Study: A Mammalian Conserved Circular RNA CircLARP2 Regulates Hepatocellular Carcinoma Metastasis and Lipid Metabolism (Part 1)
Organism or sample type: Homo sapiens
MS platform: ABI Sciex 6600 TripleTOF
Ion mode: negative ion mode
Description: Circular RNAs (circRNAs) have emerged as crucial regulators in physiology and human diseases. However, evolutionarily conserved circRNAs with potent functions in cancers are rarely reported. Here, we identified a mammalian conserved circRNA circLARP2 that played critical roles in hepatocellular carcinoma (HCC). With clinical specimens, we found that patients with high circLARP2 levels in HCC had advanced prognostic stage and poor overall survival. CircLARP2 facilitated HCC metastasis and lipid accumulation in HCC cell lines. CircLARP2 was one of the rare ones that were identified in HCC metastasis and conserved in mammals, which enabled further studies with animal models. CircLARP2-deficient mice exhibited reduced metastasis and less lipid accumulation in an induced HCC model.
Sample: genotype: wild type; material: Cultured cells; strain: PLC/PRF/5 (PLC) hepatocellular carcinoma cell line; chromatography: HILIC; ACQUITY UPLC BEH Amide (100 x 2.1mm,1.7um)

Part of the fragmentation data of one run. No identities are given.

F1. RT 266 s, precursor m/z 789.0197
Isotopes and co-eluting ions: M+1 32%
130.085	11
156.993	24
228.066	100
299.138	96
326.039	19
352.947	13
397.116	21
424.012	26
495.089	36
593.057	9

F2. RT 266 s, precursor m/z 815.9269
156.989	32
228.061	100
254.967	15
299.141	31
326.032	32
352.942	28
424.021	69
450.915	9
495.077	9
521.989	21

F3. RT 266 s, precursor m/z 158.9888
59.015	100
61.021	5

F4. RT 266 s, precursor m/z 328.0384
59.014	5
88.042	3
130.087	100
146.083	3

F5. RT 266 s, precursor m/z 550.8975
59.015	21
156.989	100
158.989	18
254.972	3

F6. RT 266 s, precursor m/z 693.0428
130.087	53
156.995	40
158.987	7
228.066	90
230.063	33
299.133	100
300.143	13
301.137	34
326.042	8
328.044	7

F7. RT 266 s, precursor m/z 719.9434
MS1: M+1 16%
130.087	23
156.991	27
228.066	100
230.063	19
299.136	29
326.042	15
352.942	6
424.007	8
426.014	9
463.946	10

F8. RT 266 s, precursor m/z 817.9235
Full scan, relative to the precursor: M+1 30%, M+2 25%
130.087	19
156.993	25
228.064	100
230.060	16
299.136	22
424.012	47
426.017	41
463.952	17
523.985	15
561.930	14

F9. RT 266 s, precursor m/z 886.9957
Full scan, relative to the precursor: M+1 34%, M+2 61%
156.989	43
228.059	91
299.141	44
326.042	49
397.116	18
424.015	100
495.086	76
522.002	29
593.067	54
691.039	12

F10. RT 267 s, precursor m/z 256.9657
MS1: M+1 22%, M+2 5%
59.016	100

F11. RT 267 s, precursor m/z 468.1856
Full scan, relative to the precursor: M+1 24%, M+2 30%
130.089	100
153.988	2
272.096	3
299.138	11

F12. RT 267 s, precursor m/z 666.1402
130.085	41
228.064	10
230.059	3
299.136	100
300.133	4
301.130	16

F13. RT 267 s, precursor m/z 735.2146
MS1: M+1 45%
130.085	15
228.064	16
299.133	100
300.138	4
301.132	5
468.187	8

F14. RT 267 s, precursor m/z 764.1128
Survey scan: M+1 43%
130.085	12
156.995	4
228.064	29
230.056	5
299.133	100
300.126	5
301.134	19
397.108	7
468.187	5
495.083	5

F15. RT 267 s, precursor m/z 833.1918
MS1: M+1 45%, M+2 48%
130.089	5
228.066	19
299.136	100
300.131	2
301.142	2
397.114	5
468.181	10
495.083	2
566.158	13
637.237	5

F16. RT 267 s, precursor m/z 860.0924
228.068	28
299.136	100
326.042	6
397.111	15
424.010	6
468.181	9
495.090	27
566.162	28
593.074	7
664.128	6

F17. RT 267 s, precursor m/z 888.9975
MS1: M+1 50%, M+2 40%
228.066	81
299.138	98
397.111	28
424.019	47
426.006	51
495.080	100
497.077	30
566.162	28
595.064	47
632.991	61

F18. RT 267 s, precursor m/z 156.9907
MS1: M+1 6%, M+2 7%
59.016	100

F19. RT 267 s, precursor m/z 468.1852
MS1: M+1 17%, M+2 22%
88.040	6
130.085	100
146.082	4
218.106	10
299.136	19

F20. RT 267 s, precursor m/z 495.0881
130.087	100
228.064	8
299.141	17

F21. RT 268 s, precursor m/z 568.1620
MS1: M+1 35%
130.087	100
131.089	7
228.066	8
299.133	80
300.145	4
301.134	35

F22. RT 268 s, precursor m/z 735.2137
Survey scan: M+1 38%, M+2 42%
130.087	13
228.066	8
299.136	100
300.136	4
468.187	3

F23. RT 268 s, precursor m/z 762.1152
130.085	10
228.066	25
299.133	100
300.138	5
326.040	3
397.117	6
468.184	8
495.087	4
566.162	3

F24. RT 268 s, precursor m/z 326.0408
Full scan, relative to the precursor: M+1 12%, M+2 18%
59.015	6
130.089	100

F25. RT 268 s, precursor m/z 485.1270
88.038	16
130.087	28
146.083	6
218.104	100
256.052	8
289.080	3

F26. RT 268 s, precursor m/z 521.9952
59.013	10
130.087	100
156.988	18
228.064	92
256.056	6
299.133	3
301.134	3

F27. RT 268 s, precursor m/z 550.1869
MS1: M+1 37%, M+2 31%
59.014	7
130.085	52
156.986	9
212.093	9
228.064	11
229.064	3
256.063	10
283.164	100
299.133	10

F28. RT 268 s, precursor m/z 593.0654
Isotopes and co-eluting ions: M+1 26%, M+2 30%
59.013	5
130.087	92
156.988	7
228.064	100
256.056	11
256.077	5
283.160	33
299.141	96
300.138	7
425.101	5

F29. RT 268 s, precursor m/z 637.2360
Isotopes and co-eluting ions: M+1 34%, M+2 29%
130.087	38
299.138	100

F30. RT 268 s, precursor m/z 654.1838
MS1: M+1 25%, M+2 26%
88.044	4
130.090	39
218.108	90
256.061	14
257.094	2
298.189	2
299.136	100
316.075	6
387.158	49
425.104	31

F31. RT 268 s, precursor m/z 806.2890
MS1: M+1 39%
130.085	10
218.108	6
299.136	100
300.140	3
387.152	10
425.107	3
468.174	7
637.236	6

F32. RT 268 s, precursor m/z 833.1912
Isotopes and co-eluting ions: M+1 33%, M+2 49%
130.087	4
228.068	7
298.196	2
299.136	100
300.138	2
397.119	7
468.180	18
566.151	11
566.171	5
637.236	6

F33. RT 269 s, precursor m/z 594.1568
130.089	18
131.091	10
138.019	7
228.061	10
240.082	7
256.059	100
257.069	10
299.133	14
300.131	7
425.107	25

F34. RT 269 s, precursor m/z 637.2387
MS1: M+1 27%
130.087	47
283.167	8
299.136	100
300.143	2

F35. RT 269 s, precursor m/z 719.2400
130.087	26
212.088	4
283.162	50
299.138	100
300.140	3
452.223	3
463.949	3

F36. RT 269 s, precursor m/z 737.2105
130.087	28
212.093	3
228.066	6
230.065	3
283.164	25
299.136	100
300.140	14
301.137	28
302.132	3
468.183	5

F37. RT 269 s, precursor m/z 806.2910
130.087	8
299.133	100
468.189	11
637.229	4

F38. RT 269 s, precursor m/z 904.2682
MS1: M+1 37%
130.087	4
228.064	2
299.136	100
300.140	4
315.096	2
468.183	31
566.135	2
566.165	7
637.254	23
735.218	4

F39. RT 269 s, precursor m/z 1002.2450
228.061	8
299.131	100
300.133	8
468.165	12
468.180	20
566.155	44
637.226	34
638.223	8
735.222	16
833.078	8

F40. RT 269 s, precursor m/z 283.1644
61.986	3
130.087	100

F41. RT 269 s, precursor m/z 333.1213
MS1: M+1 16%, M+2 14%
72.012	9
74.029	5
83.011	4
103.054	9
103.064	4
116.039	7
130.085	79
147.046	60
160.057	9
164.069	100

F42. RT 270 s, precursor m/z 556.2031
88.042	7
130.080	3
146.083	4
160.057	3
160.069	3
218.103	100
219.105	3
256.063	3
299.138	3
387.146	22

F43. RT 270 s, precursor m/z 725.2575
88.040	7
130.090	7
218.106	100
256.054	20
289.075	7
299.118	7
299.143	20
387.155	77
425.109	13
556.178	13

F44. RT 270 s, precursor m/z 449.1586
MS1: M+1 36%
88.040	41
142.047	22
145.029	16
187.040	14
217.053	23
218.103	100
228.068	16
247.064	63
348.101	54
449.153	19

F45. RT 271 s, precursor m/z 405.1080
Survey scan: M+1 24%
46.995	4
59.016	8
71.019	8
72.044	4
88.038	100
116.034	13
146.085	34
148.040	8
160.059	13
218.100	72

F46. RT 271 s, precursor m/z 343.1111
41.998	2
46.997	2
72.049	11
74.027	44
89.023	100
98.023	6
100.042	6
116.033	73
130.085	14
160.064	29

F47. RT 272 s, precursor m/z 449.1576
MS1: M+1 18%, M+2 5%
83.013	21
85.009	17
142.049	35
145.031	33
187.042	45
217.051	33
228.070	34
247.060	100
348.112	91
449.157	42

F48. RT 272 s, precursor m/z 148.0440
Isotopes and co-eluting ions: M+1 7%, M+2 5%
46.995	100

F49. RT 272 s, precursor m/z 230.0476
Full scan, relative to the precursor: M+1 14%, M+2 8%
46.996	100
130.085	43
148.040	4

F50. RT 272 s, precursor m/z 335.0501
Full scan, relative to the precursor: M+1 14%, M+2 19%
46.997	100
59.017	3
68.993	3
96.012	6
100.042	11
113.037	6
116.036	6
148.048	61
160.060	6
164.071	6

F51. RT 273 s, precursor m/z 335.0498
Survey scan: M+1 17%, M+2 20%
46.997	100
59.013	4
74.029	4
100.040	4
114.025	4
147.043	4
148.043	58
160.064	5
164.062	4
164.073	4

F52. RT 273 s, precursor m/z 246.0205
46.998	100
59.011	13
59.018	8
61.987	4
72.019	4
85.011	17
85.018	4
100.038	4
103.053	4
148.041	13

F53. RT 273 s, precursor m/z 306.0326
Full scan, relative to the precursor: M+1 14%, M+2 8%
46.995	100
58.995	33
59.016	67
71.017	67
74.024	33
100.042	67
119.034	67
144.037	67
148.041	100
186.048	67

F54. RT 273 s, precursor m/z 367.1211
46.994	4
59.016	8
102.058	19
117.019	11
146.046	100
146.082	8
187.046	40
187.056	8
205.059	8
277.078	8

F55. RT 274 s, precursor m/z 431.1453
78.958	13
84.048	13
85.011	27
136.043	13
145.025	40
152.996	100
154.052	27
166.051	27
330.086	27
330.101	27

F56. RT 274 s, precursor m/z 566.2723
148.043	4
195.071	4
195.092	8
205.992	4
279.124	4
301.129	8
301.144	4
484.089	8
549.228	8
566.275	100

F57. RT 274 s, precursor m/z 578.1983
72.012	11
148.038	5
160.068	5
296.091	11
313.118	55
357.101	100
358.113	16
484.092	11
566.255	16
566.278	33

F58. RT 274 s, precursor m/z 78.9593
62.962	100

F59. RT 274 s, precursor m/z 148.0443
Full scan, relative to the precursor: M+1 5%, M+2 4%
46.996	100

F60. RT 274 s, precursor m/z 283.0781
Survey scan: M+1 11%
61.988	100

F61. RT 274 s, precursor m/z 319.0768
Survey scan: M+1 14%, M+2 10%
46.995	72
88.036	2
89.021	2
98.022	5
100.041	9
130.090	2
148.043	100
187.036	2
188.035	2

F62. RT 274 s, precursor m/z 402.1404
59.015	11
89.025	11
116.036	11
119.049	22
148.046	45
153.991	11
163.041	33
181.055	100
189.067	11

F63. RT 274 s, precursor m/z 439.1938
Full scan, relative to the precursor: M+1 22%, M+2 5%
71.014	4
88.038	56
146.083	21
173.094	3
181.051	4
218.108	100
219.105	4

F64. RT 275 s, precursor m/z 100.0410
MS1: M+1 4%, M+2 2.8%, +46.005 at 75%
42.004	100

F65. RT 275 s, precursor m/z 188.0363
46.994	100

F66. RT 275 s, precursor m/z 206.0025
46.995	100

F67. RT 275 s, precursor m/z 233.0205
47.000	6
59.015	13
61.989	100
154.952	6

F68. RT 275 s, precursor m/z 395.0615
46.996	3
59.013	3
86.009	3
89.022	4
89.029	3
100.041	6
101.024	6
111.019	3
119.037	6
148.045	100

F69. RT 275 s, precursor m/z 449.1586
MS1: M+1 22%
83.018	9
142.057	34
145.032	39
154.052	8
187.042	18
217.051	28
228.070	16
247.060	100
348.106	77
449.156	33

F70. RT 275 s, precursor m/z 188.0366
41.999	33
46.997	100
58.028	33

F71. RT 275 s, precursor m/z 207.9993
46.995	100

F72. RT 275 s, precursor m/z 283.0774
61.988	100

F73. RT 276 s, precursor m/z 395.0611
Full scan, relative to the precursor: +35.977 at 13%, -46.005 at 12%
46.994	67
59.011	33
59.016	67
72.013	67
148.039	67
149.053	100
150.059	67
296.081	67
313.113	100
395.060	100

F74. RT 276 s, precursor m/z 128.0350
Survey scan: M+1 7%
41.999	100

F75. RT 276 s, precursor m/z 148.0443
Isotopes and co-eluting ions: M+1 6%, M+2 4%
46.997	100

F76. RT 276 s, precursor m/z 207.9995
46.998	100

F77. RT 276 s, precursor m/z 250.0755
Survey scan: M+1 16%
46.994	9
73.012	100
103.026	35
121.030	50
148.048	9
205.121	9

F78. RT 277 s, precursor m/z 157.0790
59.015	100

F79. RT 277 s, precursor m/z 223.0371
41.998	34
59.016	100
86.011	34

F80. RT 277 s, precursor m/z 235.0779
41.998	17
61.989	17
89.025	17
93.055	17
99.008	17
121.037	17
130.066	100
144.044	33
146.063	50
174.062	33

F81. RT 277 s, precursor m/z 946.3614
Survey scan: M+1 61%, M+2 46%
148.039	2
319.062	2
335.101	2
371.201	2
943.384	2
944.373	2
946.356	100

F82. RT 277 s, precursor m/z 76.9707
59.963	100
59.972	100

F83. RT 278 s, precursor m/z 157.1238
59.017	100

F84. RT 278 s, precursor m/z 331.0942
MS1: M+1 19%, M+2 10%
46.996	36
59.019	7
74.023	14
111.022	80
116.039	14
128.040	100
129.038	14
148.045	72
160.060	14
258.922	14

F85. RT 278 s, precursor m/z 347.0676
46.999	38
74.028	8
78.955	8
100.038	8
110.988	15
111.022	100
116.036	8
128.034	30
141.942	8
148.041	30

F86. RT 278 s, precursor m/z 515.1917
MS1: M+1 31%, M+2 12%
113.034	50
128.037	50
128.047	25
148.041	25
156.038	25
189.071	100
211.073	75
227.120	75
325.109	50
326.989	50

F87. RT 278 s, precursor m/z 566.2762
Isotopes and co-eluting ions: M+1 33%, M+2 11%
148.043	25
189.081	50
301.129	50
395.055	75
484.089	100
492.248	50
522.236	50
522.256	75
549.228	50
549.255	50

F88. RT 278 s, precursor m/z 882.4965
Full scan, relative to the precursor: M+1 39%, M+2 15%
44.980	3
301.122	3
395.052	3
549.248	3
566.261	3
566.288	12
566.308	6
838.448	6
838.481	3
882.498	100

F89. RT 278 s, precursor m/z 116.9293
41.005	9
43.017	9
43.025	9
99.929	100

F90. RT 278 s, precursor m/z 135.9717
61.987	100

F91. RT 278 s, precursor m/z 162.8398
61.988	100
118.922	8

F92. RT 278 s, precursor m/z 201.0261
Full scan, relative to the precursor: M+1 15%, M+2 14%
59.015	100
61.988	4

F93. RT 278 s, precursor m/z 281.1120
42.000	33
59.017	67
61.987	100
73.041	67
88.037	33
100.040	33
101.043	33
119.052	67
130.036	33
131.047	33

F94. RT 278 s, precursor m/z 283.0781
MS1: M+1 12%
61.987	100

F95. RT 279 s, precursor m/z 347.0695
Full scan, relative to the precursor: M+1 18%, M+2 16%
46.996	51
74.024	7
114.012	7
128.036	100
148.046	34
164.071	14
315.029	7
315.039	7

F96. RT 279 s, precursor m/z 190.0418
48.996	50
119.034	50
130.085	50
135.018	50
147.036	100

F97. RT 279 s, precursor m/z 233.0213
46.995	13
59.012	13
61.987	100
100.042	6
104.016	13
147.027	6
154.943	6

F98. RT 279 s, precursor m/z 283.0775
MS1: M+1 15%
61.989	100

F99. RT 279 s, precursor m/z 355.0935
41.998	10
61.988	100
148.053	10
168.029	21
209.052	10
224.068	10
237.069	10
250.086	21
250.090	10
294.111	21

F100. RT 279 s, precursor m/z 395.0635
59.012	50
128.039	50
148.043	100
174.080	100
235.072	50
250.077	100
